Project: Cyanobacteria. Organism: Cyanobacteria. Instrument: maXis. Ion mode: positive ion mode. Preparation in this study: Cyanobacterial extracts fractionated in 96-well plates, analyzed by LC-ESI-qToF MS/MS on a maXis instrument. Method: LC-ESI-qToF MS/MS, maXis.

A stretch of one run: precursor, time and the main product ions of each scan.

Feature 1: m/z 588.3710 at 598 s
119.0145 76,
226.9547 55,
243.9399 56,
296.9050 73,
524.8284 56,
532.3634 58,
553.8536 63,
554.3719 1000,
554.7487 53,
554.8721 699,
555.3747 345,
555.8725 110,
556.3795 55,
586.3828 58

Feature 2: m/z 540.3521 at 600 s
258.2854 83,
261.0982 89,
306.8879 98,
398.2599 83,
402.9326 87,
434.2661 93,
490.3480 89,
510.3416 93,
513.9398 91,
536.6233 110,
537.4212 81,
537.4766 83,
538.6031 83,
540.3458 1000

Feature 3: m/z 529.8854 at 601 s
144.0774 155,
166.0916 115,
232.1284 165,
254.1441 119,
380.2786 120,
395.2233 279,
395.7292 111,
396.2303 140,
465.2194 163,
519.3942 175,
521.3663 1000,
521.8716 551,
522.3713 289,
529.8823 849

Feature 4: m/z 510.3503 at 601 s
158.9617 34,
210.1133 41,
232.1285 40,
243.1476 34,
254.1467 38,
375.8839 34,
381.2838 40,
390.0453 41,
469.8010 34,
492.5545 43,
499.3564 68,
507.5665 45,
508.5817 476,
510.3443 1000

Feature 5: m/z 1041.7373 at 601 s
100.1133 66,
133.0868 80,
226.9530 200,
329.2405 51,
402.1582 51,
431.9304 62,
456.8376 50,
494.5708 57,
908.6657 50,
960.2363 51,
1037.7620 61,
1038.5187 53,
1038.7526 80,
1041.7261 1000

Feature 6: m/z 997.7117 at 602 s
151.0264 30,
179.1304 34,
226.9503 45,
329.2162 30,
341.3438 28,
344.1368 28,
465.2063 38,
508.5638 29,
559.1255 28,
559.8929 28,
653.8591 30,
864.7639 33,
977.0008 28,
997.7038 1000

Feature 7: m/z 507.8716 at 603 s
133.0853 403,
177.1133 264,
210.1169 483,
232.1319 716,
270.3116 264,
276.1565 433,
373.2113 438,
373.7171 373,
375.1945 423,
385.3788 289,
428.7029 264,
499.3548 1000,
499.8562 647,
500.3458 368

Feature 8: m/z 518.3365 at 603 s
140.1400 113,
211.1436 89,
226.9516 192,
270.3091 168,
280.8922 96,
294.1273 110,
365.1656 96,
449.2052 98,
459.3692 91,
507.3437 94,
508.1958 96,
515.3497 240,
516.3499 94,
518.3332 1000

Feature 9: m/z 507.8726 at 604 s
143.0889 218,
249.1218 222,
256.3007 329,
307.6847 248,
336.2596 222,
361.7167 226,
373.2115 389,
374.2123 342,
380.2853 239,
455.3336 218,
496.6772 248,
499.3530 1000,
499.8597 641,
500.3536 385

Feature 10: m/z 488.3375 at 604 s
155.1042 33,
166.0922 26,
177.1128 40,
221.1320 30,
232.1343 25,
243.1484 27,
351.2059 26,
354.9089 31,
358.7664 25,
477.3404 31,
477.8415 43,
481.7977 25,
485.4174 25,
488.3327 1000

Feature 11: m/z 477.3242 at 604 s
144.0786 48,
166.0896 57,
204.0578 47,
211.2450 43,
216.9236 61,
340.2086 43,
350.1592 51,
365.1924 120,
366.2055 48,
397.2453 55,
441.0632 42,
474.8114 50,
475.4622 43,
477.3196 1000

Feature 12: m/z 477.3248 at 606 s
135.0020 55,
137.0564 61,
154.8859 57,
158.9674 48,
166.0894 87,
188.1051 50,
210.1180 47,
254.1445 49,
329.1938 55,
329.2552 69,
351.1986 54,
475.1130 56,
475.3276 73,
477.3187 1000
